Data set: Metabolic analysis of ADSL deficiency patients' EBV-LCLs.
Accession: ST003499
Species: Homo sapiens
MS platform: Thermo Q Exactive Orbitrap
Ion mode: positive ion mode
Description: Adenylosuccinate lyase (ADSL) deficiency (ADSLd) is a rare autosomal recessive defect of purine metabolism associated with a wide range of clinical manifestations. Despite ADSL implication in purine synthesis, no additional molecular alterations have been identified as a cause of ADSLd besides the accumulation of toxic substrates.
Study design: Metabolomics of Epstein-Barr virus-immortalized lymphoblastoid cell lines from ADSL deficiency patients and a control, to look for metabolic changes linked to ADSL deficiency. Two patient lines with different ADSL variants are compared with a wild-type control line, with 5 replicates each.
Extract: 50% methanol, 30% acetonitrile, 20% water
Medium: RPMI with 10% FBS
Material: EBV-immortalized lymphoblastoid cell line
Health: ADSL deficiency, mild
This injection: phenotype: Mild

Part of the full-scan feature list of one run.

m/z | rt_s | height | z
291.022 | 493 | 1.3e5 | -
105.954 | 493 | 9.7e4 | -
181.122 | 493 | 8.5e4 | -
296.150 | 493 | 7.8e4 | -
338.161 | 494 | 7.6e4 | -
247.058 | 495 | 7.3e5 | 1
269.040 | 495 | 1.4e5 | -
212.064 | 495 | 1.1e5 | -
203.103 | 495 | 1.0e5 | -
112.039 | 495 | 9.4e4 | -
98.984 | 497 | 3.0e5 | -
112.120 | 497 | 7.7e4 | -
102.128 | 498 | 3.6e5 | -
343.234 | 498 | 2.2e5 | -
200.128 | 498 | 1.2e5 | -
225.123 | 498 | 1.0e5 | -
786.162 | 498 | 8.0e4 | -
194.129 | 498 | 7.7e4 | -
124.092 | 498 | 7.3e4 | -
197.089 | 499 | 3.4e5 | -
276.196 | 499 | 2.3e5 | -
358.050 | 499 | 1.2e5 | -
199.180 | 499 | 9.4e4 | -
232.118 | 500 | 8.3e4 | -
155.054 | 500 | 7.3e4 | -
109.101 | 500 | 7.1e4 | -
182.081 | 502 | 4.2e5 | -
105.042 | 502 | 3.7e5 | -
187.108 | 502 | 3.6e5 | -
240.142 | 502 | 3.5e5 | -
172.120 | 502 | 1.3e5 | -
101.074 | 502 | 7.6e4 | -
228.123 | 503 | 1.7e5 | -
171.105 | 503 | 9.1e4 | -
145.134 | 504 | 8.5e4 | -
212.081 | 505 | 1.1e5 | -
269.111 | 505 | 9.3e4 | -
156.066 | 505 | 7.7e4 | -
132.066 | 507 | 2.8e5 | -
139.050 | 507 | 2.1e5 | -
